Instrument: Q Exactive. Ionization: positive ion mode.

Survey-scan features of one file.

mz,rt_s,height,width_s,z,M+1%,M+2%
460.110,529,9.2e4,32,-,-,-
176.080,529,7.6e4,13,-,-,-
159.076,529,6.2e4,13,-,-,-
110.289,529,4.3e4,10,-,-,-
336.087,531,4.3e5,16,-,-,-
294.108,531,2.7e5,15,-,-,-
175.072,531,2.5e5,13,-,-,-
252.120,531,2.2e5,15,-,-,-
281.096,531,1.5e5,16,-,-,-
362.083,531,1.1e5,9,-,-,-
334.089,531,9.0e4,16,-,-,-
258.155,531,7.1e4,15,-,-,-
176.077,531,5.8e4,7,-,-,-
440.919,531,5.0e4,7,-,-,-
155.107,531,3.8e4,12,-,-,-
405.208,532,3.0e5,15,1,20,-
285.105,532,1.2e5,9,-,-,-
217.129,532,7.9e4,12,-,-,-
399.250,532,7.5e4,31,-,-,-
232.043,534,3.9e5,9,-,-,-
230.027,534,1.7e5,9,-,-,-
119.045,534,1.4e5,15,-,-,-
688.112,534,1.4e5,15,-,-,-
268.102,534,1.0e5,13,-,-,-
319.063,534,9.5e4,9,-,-,-
321.129,534,7.7e4,12,-,-,-
226.122,534,7.3e4,18,-,-,-
253.103,534,7.1e4,6,-,-,-
402.093,534,6.8e4,13,-,-,-
228.232,534,5.6e4,25,-,-,-
163.071,534,5.0e4,9,-,-,-
488.234,534,4.2e4,10,-,-,-
293.010,534,4.0e4,9,-,-,-
177.051,535,1.9e5,10,-,-,-
113.107,535,1.2e5,18,-,-,-
309.129,535,7.0e4,7,-,-,-
409.089,535,6.3e4,12,-,-,-
189.985,535,6.3e4,7,-,-,-
223.092,535,5.2e4,9,-,-,-
237.108,536,2.2e5,32,-,-,-
355.068,536,9.3e4,15,-,-,-
142.086,536,5.2e4,9,-,-,-
123.040,538,1.3e5,28,-,-,-
255.008,538,8.1e4,7,-,-,-
377.202,538,8.0e4,10,-,-,-
329.145,538,7.1e4,9,-,-,-
85.052,539,8.5e4,6,-,-,-
154.100,541,1.3e5,12,-,-,-
213.160,541,9.7e4,6,-,-,-
421.335,541,8.9e4,15,-,-,-
226.051,541,8.8e4,7,-,-,-
85.041,541,7.0e4,9,-,-,-
146.165,542,4.1e5,18,-,-,-
192.037,542,3.9e5,12,-,-,-
148.082,542,3.2e5,7,-,-,-
359.161,542,2.5e5,12,-,-,-
433.331,542,1.1e5,44,-,-,-
345.077,542,9.6e4,9,-,-,-
427.099,542,7.9e4,9,-,-,-
206.126,544,5.0e5,12,-,-,-
186.029,544,2.3e5,10,-,-,-
152.032,544,2.2e5,13,-,-,-
317.108,544,1.9e5,12,-,-,-
317.121,544,1.2e5,12,-,-,-
323.094,545,4.3e5,22,-,-,-
148.123,547,5.0e5,9,-,-,-
130.091,547,4.9e5,10,-,-,-
152.045,547,4.3e5,13,-,-,-
667.113,548,3.3e5,18,-,-,-
507.127,548,2.0e5,9,-,-,-
130.038,548,2.0e5,19,-,-,-
136.062,550,3.9e5,22,-,-,-
479.157,550,2.9e5,10,-,-,-
75.031,550,2.9e5,16,-,-,-
84.024,550,7.1e4,18,-,-,-
73.790,551,3.4e5,13,-,-,-
126.022,551,3.0e5,16,-,-,-
235.634,551,2.7e5,10,-,-,-
73.789,551,1.4e5,16,-,-,-
508.123,553,5.1e5,12,-,-,-
848.132,553,4.7e5,10,-,-,-
80.049,553,2.1e5,19,-,-,-
90.091,553,1.8e5,15,-,-,-
73.901,553,8.1e4,10,-,-,-
101.071,554,2.3e5,16,-,-,-
85.052,556,4.8e5,7,-,-,-
123.055,556,4.8e5,23,-,-,-
148.092,556,3.1e5,19,-,-,-
85.041,556,2.7e5,16,-,-,-
84.042,556,1.0e5,12,-,-,-
148.088,557,3.1e5,18,-,-,-
849.133,557,1.8e5,13,-,-,-
158.154,557,1.7e5,17,-,-,-
361.182,559,5.0e5,15,-,-,-
146.981,559,2.5e5,22,-,-,-
133.021,559,2.0e5,15,-,-,-
215.066,559,1.8e5,16,-,-,-
117.037,559,1.3e5,10,-,-,-
132.102,559,1.2e5,22,-,-,-
133.067,560,4.7e5,10,-,-,-
323.145,560,2.0e5,13,-,-,-
133.054,560,2.0e5,13,-,-,-
156.029,560,1.6e5,12,-,-,-
190.035,560,1.1e5,17,-,-,-
292.972,560,9.5e4,12,-,-,-
157.061,561,4.0e5,16,-,-,-
369.085,561,1.3e5,9,-,-,-
178.122,561,1.3e5,9,-,-,-
413.037,563,2.3e5,16,-,-,-
352.117,563,1.6e5,10,-,-,-
368.049,563,1.6e5,10,-,-,-
315.011,563,1.6e5,12,-,-,-
317.078,563,1.5e5,12,-,-,-
88.052,563,1.1e5,12,-,-,-
140.034,563,8.2e4,9,-,-,-
113.023,564,2.0e5,13,-,-,-
593.041,564,1.7e5,10,-,-,-
100.076,564,1.7e5,10,-,-,-
554.115,564,1.4e5,10,-,-,-
70.029,564,1.3e5,7,-,-,-
473.119,564,8.7e4,10,-,-,-
420.106,566,2.4e5,12,-,-,-
239.139,566,1.9e5,23,-,-,-
391.047,566,1.2e5,12,-,-,-
422.108,566,1.2e5,10,-,-,-
666.131,566,1.1e5,9,-,-,-
379.101,566,1.1e5,6,-,-,-
81.045,566,9.2e4,15,-,-,-
342.102,566,7.8e4,13,-,-,-
351.055,566,6.5e4,12,-,-,-
435.019,567,5.0e5,15,-,-,-
293.097,567,4.4e5,19,-,-,-
742.092,567,3.8e5,13,-,-,-
263.087,567,3.2e5,13,-,-,-
339.103,567,2.6e5,15,-,-,-
101.060,567,2.5e5,15,-,-,-
426.104,567,2.4e5,12,-,-,-
375.052,567,2.3e5,19,-,-,-
420.331,567,2.2e5,16,-,-,-
213.048,567,2.1e5,13,-,-,-
218.066,567,2.1e5,12,-,-,-
111.008,567,1.9e5,9,-,-,-
173.056,567,1.9e5,19,-,-,-
228.090,567,1.8e5,28,-,-,-
225.071,567,1.7e5,12,-,-,-
272.043,567,1.7e5,13,-,-,-
176.055,567,1.3e5,7,-,-,-
408.093,567,1.2e5,10,-,-,-
74.060,567,1.2e5,28,-,-,-
560.058,567,1.1e5,7,-,-,-
97.028,567,1.1e5,16,-,-,-
214.032,567,9.6e4,6,-,-,-
293.084,567,9.1e4,12,-,-,-
313.011,567,8.5e4,12,-,-,-
335.082,567,7.0e4,7,-,-,-
232.043,569,5.1e5,12,-,-,-
210.061,569,5.0e5,15,-,-,-
394.078,569,4.8e5,19,1,20,-
430.064,569,4.5e5,17,-,-,-
380.099,569,4.4e5,12,-,-,-
298.096,569,3.8e5,10,-,-,-
284.028,569,3.5e5,20,2,31,-
368.099,569,3.3e5,13,-,-,-
311.094,569,3.2e5,13,-,-,-
461.016,569,3.1e5,7,-,-,-
159.029,569,2.9e5,12,-,-,-
431.058,569,2.9e5,7,-,-,-
408.106,569,2.8e5,9,-,-,-
372.044,569,2.8e5,19,-,-,-
385.054,569,2.7e5,9,-,-,-
567.054,569,2.7e5,12,-,-,-
398.016,569,2.4e5,12,-,-,-
217.082,569,2.1e5,9,-,-,-
300.090,569,2.1e5,13,-,-,-
559.057,569,1.8e5,10,-,-,-
210.097,569,1.8e5,10,-,-,-
244.165,569,1.8e5,35,-,-,-
230.027,569,1.6e5,10,-,-,-
738.133,569,1.6e5,13,-,-,-
146.045,569,1.5e5,9,-,-,-
208.045,569,1.5e5,12,-,-,-
240.047,569,1.5e5,7,-,-,-
588.086,569,1.4e5,15,-,-,-
367.102,569,1.4e5,6,-,-,-
296.097,569,1.4e5,9,-,-,-
172.116,569,1.3e5,16,-,-,-
366.083,569,1.2e5,10,-,-,-
399.034,569,1.2e5,13,-,-,-
321.092,569,1.2e5,9,-,-,-
195.069,569,1.2e5,10,-,-,-
255.058,569,1.1e5,6,-,-,-
395.093,569,1.1e5,7,-,-,-
575.030,569,1.1e5,13,-,-,-
312.092,569,1.0e5,7,-,-,-
438.104,569,9.7e4,9,-,-,-
456.114,569,9.0e4,7,-,-,-
212.053,569,9.0e4,7,-,-,-
417.044,569,8.8e4,7,-,-,-
322.076,569,8.4e4,7,-,-,-
154.050,569,8.4e4,9,-,-,-
329.047,569,7.3e4,9,-,-,-
99.055,569,7.1e4,12,-,-,-
128.034,569,7.1e4,12,-,-,-
144.066,570,3.6e5,13,-,-,-
252.071,570,3.4e5,7,-,-,-
134.045,570,2.6e5,9,-,-,-
206.066,570,2.4e5,18,-,-,-
435.093,570,2.1e5,6,-,-,-
396.094,570,1.9e5,29,-,-,-
278.087,570,1.7e5,22,-,-,-
266.123,570,1.2e5,7,-,-,-
200.076,570,1.0e5,7,-,-,-
566.060,570,1.0e5,6,-,-,-
276.071,570,9.0e4,9,-,-,-
178.071,570,8.4e4,6,-,-,-
409.077,570,7.7e4,7,-,-,-
231.097,572,3.4e5,12,-,-,-
290.067,572,2.9e5,6,-,-,-
465.103,572,2.7e5,6,-,-,-
247.092,572,2.3e5,4,-,-,-
133.069,572,2.3e5,13,-,-,-
391.017,572,2.1e5,19,-,-,-
294.081,572,2.0e5,9,-,-,-
109.054,572,1.4e5,6,-,-,-
412.089,572,1.2e5,15,-,-,-
160.060,572,1.1e5,10,-,-,-
280.102,572,1.0e5,10,-,-,-
291.068,572,1.0e5,10,-,-,-
245.076,572,1.0e5,6,-,-,-
365.105,572,1.0e5,15,-,-,-
373.054,572,8.8e4,9,-,-,-
304.113,572,7.7e4,7,-,-,-
172.061,573,3.4e5,18,-,-,-
92.046,573,3.2e5,6,-,-,-
414.104,573,3.1e5,46,-,-,-
281.061,573,2.9e5,29,-,-,-
425.043,573,2.4e5,20,-,-,-
88.112,573,2.4e5,12,-,-,-
115.050,573,2.4e5,89,-,-,-
400.080,573,1.8e5,4,-,-,-
470.106,573,1.7e5,6,-,-,-
324.092,573,1.6e5,12,-,-,-
170.096,573,1.4e5,19,-,-,-
138.056,573,1.1e5,6,-,-,-
130.067,573,9.5e4,6,-,-,-
148.085,575,4.3e5,7,-,-,-
238.045,575,3.9e5,6,-,-,-
250.092,575,3.8e5,13,-,-,-
507.114,575,3.7e5,6,-,-,-
155.043,575,3.2e5,6,-,-,-
198.053,575,2.0e5,12,-,-,-
172.133,575,1.2e5,16,-,-,-
245.113,576,2.1e5,9,-,-,-
85.041,576,2.1e5,16,-,-,-
338.119,576,1.7e5,9,-,-,-
172.153,576,1.4e5,9,-,-,-
130.009,577,2.8e5,15,-,-,-
421.111,577,2.6e5,9,-,-,-
327.008,577,2.5e5,7,-,-,-
153.071,577,2.3e5,7,-,-,-
89.055,577,1.2e5,7,-,-,-
71.072,579,1.5e5,21,-,-,-
85.028,580,4.1e5,19,-,-,-
125.071,580,4.0e5,139,-,-,-
80.973,580,2.7e5,15,-,-,-
573.138,580,2.4e5,16,-,-,-
420.071,580,2.1e5,10,-,-,-
399.130,582,3.9e5,13,-,-,-
378.123,582,3.4e5,18,-,-,-
184.337,583,3.8e5,16,-,-,-
207.059,583,2.7e5,26,-,-,-
166.026,583,2.6e5,15,-,-,-
113.107,583,1.8e5,25,-,-,-
232.081,583,1.4e5,10,-,-,-
572.186,585,4.3e5,15,-,-,-
71.073,585,4.1e5,6,-,-,-
551.158,585,3.9e5,13,-,-,-
166.062,585,3.5e5,7,-,-,-
317.082,585,2.4e5,12,-,-,-
72.081,585,1.0e5,32,-,-,-
80.973,586,4.0e5,13,-,-,-
194.085,586,2.3e5,12,-,-,-
148.046,586,1.8e5,16,-,-,-
329.004,586,1.7e5,13,-,-,-
132.056,586,1.6e5,9,-,-,-
367.115,588,4.8e5,15,-,-,-
183.809,588,3.3e5,16,-,-,-
367.158,589,4.5e5,13,-,-,-
122.096,589,4.1e5,58,-,-,-
146.165,589,4.0e5,41,-,-,-
71.073,589,3.8e5,7,-,-,-
249.108,589,3.1e5,19,-,-,-
390.124,589,3.0e5,16,-,-,-
405.094,589,2.1e5,9,-,-,-
286.590,589,1.5e5,13,-,-,-
90.091,589,1.2e5,16,-,-,-
74.060,589,1.1e5,24,-,-,-
130.056,591,3.8e5,19,-,-,-
297.588,591,3.2e5,9,-,-,-
195.123,591,1.7e5,57,-,-,-
172.080,592,1.4e5,10,-,-,-
284.032,592,1.2e5,10,-,-,-
74.023,594,2.2e5,13,-,-,-
279.159,594,1.2e5,521,-,-,-
566.105,594,1.1e5,10,-,-,-
90.055,594,9.2e4,130,-,-,-
171.138,594,8.0e4,81,-,-,-
226.180,595,1.4e5,496,-,-,-
166.097,595,8.2e4,170,-,-,-
116.034,597,3.2e5,12,-,-,-
413.108,597,8.9e4,18,-,-,-
92.046,597,8.8e4,13,-,-,-
537.167,597,5.4e4,21,-,-,-
396.164,598,1.4e5,12,-,-,-
132.102,598,8.4e4,6,-,-,-
129.066,598,7.7e4,6,-,-,-
174.076,598,7.1e4,16,-,-,-
164.143,598,6.6e4,15,-,-,-
561.134,600,1.2e5,9,-,-,-
220.082,600,1.1e5,9,-,-,-
129.139,600,8.0e4,18,-,-,-
158.081,600,5.3e4,42,-,-,-
155.107,600,5.2e4,7,-,-,-
383.039,600,4.9e4,16,-,-,-
82.014,600,4.5e4,7,-,-,-
378.068,601,4.6e5,12,-,-,-
130.045,601,1.7e5,7,-,-,-
364.072,601,1.2e5,10,-,-,-
400.050,601,1.1e5,10,-,-,-
398.082,601,1.1e5,10,-,-,-
788.613,601,8.9e4,18,-,-,-
356.086,601,8.3e4,15,-,-,-
328.125,601,6.4e4,12,-,-,-
219.098,601,5.8e4,13,-,-,-
110.071,601,4.0e4,13,-,-,-
301.052,602,7.8e4,13,-,-,-
228.232,602,5.4e4,69,-,-,-
274.273,602,4.3e4,9,-,-,-
195.003,604,2.0e5,12,-,-,-
170.096,604,1.1e5,514,-,-,-
490.112,604,7.4e4,13,-,-,-
140.011,604,6.5e4,13,-,-,-
123.100,604,5.8e4,10,-,-,-
611.102,605,2.3e5,10,-,-,-
263.049,605,1.4e5,46,-,-,-
271.103,605,1.4e5,13,-,-,-
613.095,605,1.2e5,13,-,-,-
633.084,605,1.0e5,9,-,-,-
216.985,605,6.8e4,9,-,-,-
896.960,605,6.2e4,10,-,-,-
273.119,605,6.1e4,9,-,-,-
399.250,605,5.8e4,399,-,-,-
172.072,605,5.6e4,9,-,-,-
241.154,605,5.0e4,28,-,-,-
251.047,605,3.9e4,16,-,-,-
184.138,607,4.1e5,13,-,-,-
83.060,607,3.5e5,185,-,-,-
189.196,607,3.0e5,68,-,-,-
489.114,607,1.1e5,12,-,-,-
181.083,607,1.1e5,13,-,-,-
128.143,607,7.9e4,48,-,-,-
310.113,607,7.5e4,13,-,-,-
826.150,607,6.9e4,15,-,-,-
274.107,607,5.0e4,10,-,-,-
463.088,607,4.5e4,13,-,-,-
362.071,607,4.2e4,33,-,-,-
120.066,608,4.5e5,61,-,-,-
184.004,608,4.3e5,34,-,-,-
138.055,608,1.8e5,9,-,-,-
247.092,608,1.8e5,12,-,-,-
102.128,608,1.7e5,108,-,-,-
130.045,608,1.6e5,22,-,-,-
259.113,608,1.5e5,6,-,-,-
102.068,608,1.3e5,10,-,-,-
441.162,608,9.7e4,16,-,-,-
190.107,608,9.6e4,251,-,-,-
136.112,608,8.6e4,69,-,-,-
185.091,608,7.8e4,9,-,-,-
239.148,608,6.6e4,288,-,-,-
151.097,608,5.7e4,48,-,-,-
141.018,608,5.4e4,33,-,-,-
72.044,608,5.4e4,18,-,-,-
237.196,608,5.1e4,100,-,-,-
172.061,608,5.1e4,31,-,-,-
212.090,608,4.4e4,12,-,-,-
249.063,608,4.3e4,12,-,-,-
132.057,608,4.2e4,12,-,-,-
140.071,608,4.1e4,12,-,-,-
450.018,610,2.8e5,13,-,-,-
420.331,610,1.9e5,76,1,27,-
452.012,610,1.5e5,13,-,-,-
150.065,610,1.5e5,9,-,-,-
217.107,610,9.4e4,52,-,-,-
213.160,610,7.4e4,498,-,-,-
232.081,610,7.2e4,31,-,-,-
491.032,610,5.0e4,15,-,-,-
405.069,610,4.2e4,6,-,-,-
184.099,611,8.0e4,21,-,-,-
147.055,611,5.1e4,34,-,-,-
259.092,611,5.0e4,21,-,-,-
